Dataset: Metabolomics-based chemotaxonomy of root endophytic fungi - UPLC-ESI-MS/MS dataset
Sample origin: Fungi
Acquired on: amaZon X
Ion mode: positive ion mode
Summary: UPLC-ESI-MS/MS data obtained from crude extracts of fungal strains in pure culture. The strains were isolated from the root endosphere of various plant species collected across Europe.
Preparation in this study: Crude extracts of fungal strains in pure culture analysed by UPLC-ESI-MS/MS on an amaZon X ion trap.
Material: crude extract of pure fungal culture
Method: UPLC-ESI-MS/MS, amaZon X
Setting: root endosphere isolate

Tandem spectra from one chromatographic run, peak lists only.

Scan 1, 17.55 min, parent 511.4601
237.022	17
256.228	24
261.089	17
283.114	37
310.962	16
327.684	11
334.977	19
357.365	12
367.336	22
370.245	31
377.296	22
383.303	23
399.157	12
405.991	15
423.246	19
425.207	26
449.274	22
451.252	22
465.101	15
467.165	100
468.207	14
469.273	16
470.303	20
491.463	11
492.181	14
492.397	12
493.166	23
495.329	25

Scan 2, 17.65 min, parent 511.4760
155.084	17
177.960	18
227.249	22
228.178	18
279.147	19
283.150	39
284.151	34
301.044	18
327.122	43
337.960	16
361.210	36
379.152	34
405.206	42
423.136	57
428.122	16
443.339	20
449.193	100
452.147	22
459.370	47
465.454	17
467.179	62
468.289	32
476.266	20
479.430	19
493.132	21
494.399	17
495.086	17
495.302	22

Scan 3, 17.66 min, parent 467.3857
149.116	31
183.867	31
185.043	40
198.863	63
238.991	48
261.138	34
263.126	28
282.988	62
311.133	64
312.066	42
317.197	50
327.150	36
332.366	35
333.203	50
337.057	58
338.689	35
354.959	58
379.137	46
399.305	29
423.144	100
424.711	28
444.729	34
445.181	44
445.757	31
447.963	28
450.959	29
451.228	45
465.234	62

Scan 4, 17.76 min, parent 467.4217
184.917	33
239.130	72
268.995	28
295.077	30
299.194	42
300.227	40
310.053	47
311.065	34
335.133	32
337.150	100
337.670	41
338.126	45
339.153	63
355.028	47
369.695	28
385.094	32
391.118	46
398.147	30
405.137	40
406.233	32
419.268	40
421.224	39
423.244	71
438.741	42
445.842	36
449.362	51
452.211	32
452.741	35

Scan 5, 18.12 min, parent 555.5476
272.340	22
276.178	17
301.070	27
305.178	17
311.203	14
379.211	15
398.209	14
405.092	15
417.335	15
439.053	21
449.116	13
455.169	14
467.216	16
474.242	16
475.138	14
484.084	15
493.235	27
500.460	14
511.186	100
512.240	64
513.188	25
521.741	14
525.403	39
532.337	14
533.202	29
539.034	16
539.286	15
546.241	18

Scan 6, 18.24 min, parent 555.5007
371.177	16
372.178	15
377.011	14
405.178	15
423.100	15
467.192	28
470.464	13
478.710	20
490.259	15
493.298	18
495.808	14
511.248	100
512.232	22
521.157	17
525.494	25
527.022	14
528.337	16
534.704	17
535.075	32
535.548	17
536.298	25
537.147	27
539.468	19
545.192	22
549.178	16
550.596	19
553.040	19
553.445	16

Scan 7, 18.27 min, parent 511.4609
317.137	16
327.079	11
361.172	22
413.068	15
418.350	22
419.189	20
423.099	21
440.265	20
448.055	16
449.283	20
453.161	14
466.035	14
467.208	100
468.178	32
475.179	17
478.313	14
485.356	13
490.000	16
492.026	22
492.284	13
492.928	12
493.226	16
494.219	19
495.131	17
495.316	14
500.997	12
503.458	12
509.266	31

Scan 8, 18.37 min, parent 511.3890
328.804	13
332.834	9
339.991	14
355.990	10
379.116	10
386.272	9
408.335	12
423.137	27
424.209	11
430.241	14
435.963	12
439.234	9
449.244	12
450.271	23
466.152	13
467.202	100
468.216	9
472.677	14
483.227	10
487.369	12
488.962	9
489.992	9
492.053	13
494.759	11
494.975	10
495.337	10
496.391	10
501.553	9

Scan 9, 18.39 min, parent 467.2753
283.058	27
322.272	23
333.143	38
335.143	26
356.263	24
368.077	21
379.267	22
385.321	25
405.268	32
407.126	46
420.989	38
423.202	100
429.163	22
432.209	22
434.938	26
437.215	26
438.841	24
443.367	22
443.790	29
444.662	25
446.387	21
449.204	27
450.446	22
457.023	36
457.891	32
458.509	36
465.225	27
465.710	41

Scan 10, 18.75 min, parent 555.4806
244.992	17
286.996	22
303.115	18
331.018	18
346.022	18
362.803	15
389.178	16
423.231	28
449.199	34
455.198	21
467.187	58
492.823	15
493.148	26
494.041	18
504.021	16
509.561	22
511.224	100
512.099	26
512.892	23
515.960	15
525.084	17
527.337	37
533.584	21
534.233	15
536.328	28
537.223	31
543.191	23
553.657	27

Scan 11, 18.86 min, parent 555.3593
251.991	14
347.192	26
405.216	29
423.214	22
435.741	16
439.187	17
448.180	15
449.176	15
459.467	25
467.230	24
480.364	14
481.335	14
482.866	15
492.936	17
493.260	37
494.860	16
497.214	20
498.154	15
510.085	14
511.224	100
512.229	38
523.911	19
526.651	16
527.179	16
529.553	14
532.788	20
537.228	53
549.522	15

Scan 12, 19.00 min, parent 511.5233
316.992	13
317.804	15
333.290	19
338.173	14
379.252	30
413.178	13
435.867	14
447.710	25
465.871	13
467.159	100
468.266	48
473.095	17
473.985	23
476.084	14
478.812	13
484.896	21
485.767	24
492.088	19
492.601	25
493.192	16
494.815	15
497.147	14
502.150	13
503.654	13
503.972	15
506.333	16
508.516	14
509.155	20

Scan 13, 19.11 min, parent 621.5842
177.190	24
215.144	22
233.010	20
238.928	28
239.191	23
251.036	18
267.085	13
283.243	14
295.173	26
321.107	22
337.272	13
338.991	19
382.838	38
383.230	20
401.209	22
402.147	15
472.054	18
489.139	21
515.102	33
515.303	15
533.296	45
541.272	12
574.714	22
577.233	100
579.366	19
602.283	13
602.991	12
612.679	29

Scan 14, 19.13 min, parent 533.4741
171.001	16
176.894	32
177.062	13
189.022	22
206.991	17
215.238	11
220.966	11
225.073	16
232.952	17
239.110	34
259.053	16
283.133	31
295.064	38
295.328	33
309.129	11
339.107	50
383.272	24
427.099	17
441.897	11
445.253	100
481.178	13
489.290	24
490.273	22
495.897	11
504.917	13
512.684	11
515.452	14
521.645	20

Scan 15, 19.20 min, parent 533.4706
170.967	20
175.113	17
177.095	55
189.088	17
215.041	73
221.107	27
239.027	28
250.804	28
259.130	38
264.842	19
283.136	43
295.083	27
327.142	23
339.167	28
383.109	20
401.165	16
401.403	17
425.834	27
426.991	21
445.259	100
447.869	18
452.900	19
457.557	18
471.200	19
489.299	30
492.991	16
513.584	25
515.086	18

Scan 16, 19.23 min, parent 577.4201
177.038	84
186.959	18
195.093	18
215.066	46
221.107	27
233.128	25
239.046	41
283.045	51
294.936	19
337.304	26
339.085	22
358.209	33
383.161	23
427.079	24
445.321	52
471.048	22
489.219	56
490.241	22
514.111	20
515.223	34
533.198	100
534.303	39
535.459	31
552.522	25
555.690	36
557.897	21
559.078	42
565.522	25

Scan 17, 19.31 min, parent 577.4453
177.033	55
186.996	33
189.041	58
215.175	20
220.777	27
239.108	56
251.042	20
259.091	40
283.106	52
309.004	29
339.092	54
357.303	19
383.088	100
401.132	42
446.085	53
487.397	32
489.172	100
489.352	27
496.607	43
514.945	28
515.140	49
521.678	26
525.428	28
532.897	19
533.104	59
533.314	92
543.178	20
559.119	20

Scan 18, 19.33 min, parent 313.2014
109.101	100
111.062	46
112.021	26
121.116	32
134.147	20
137.086	28
149.007	19
161.058	25
177.085	41
183.022	33
187.971	22
192.084	22
202.239	26
224.835	37
235.209	35
237.201	55
238.974	35
239.173	45
257.269	60
258.089	28
281.078	27
291.022	38
293.308	26
295.127	38
296.739	59
307.709	23
310.336	22
311.372	32

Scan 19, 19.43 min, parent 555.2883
287.061	33
361.241	25
361.736	19
379.053	16
380.688	24
450.205	31
475.147	38
478.960	41
484.023	22
492.054	22
493.301	36
494.266	32
510.028	18
510.778	34
511.242	100
515.085	21
525.865	17
530.084	26
530.737	39
532.243	17
536.152	72
536.359	47
536.745	20
539.431	22
541.678	35
542.710	17
545.585	22
552.693	23
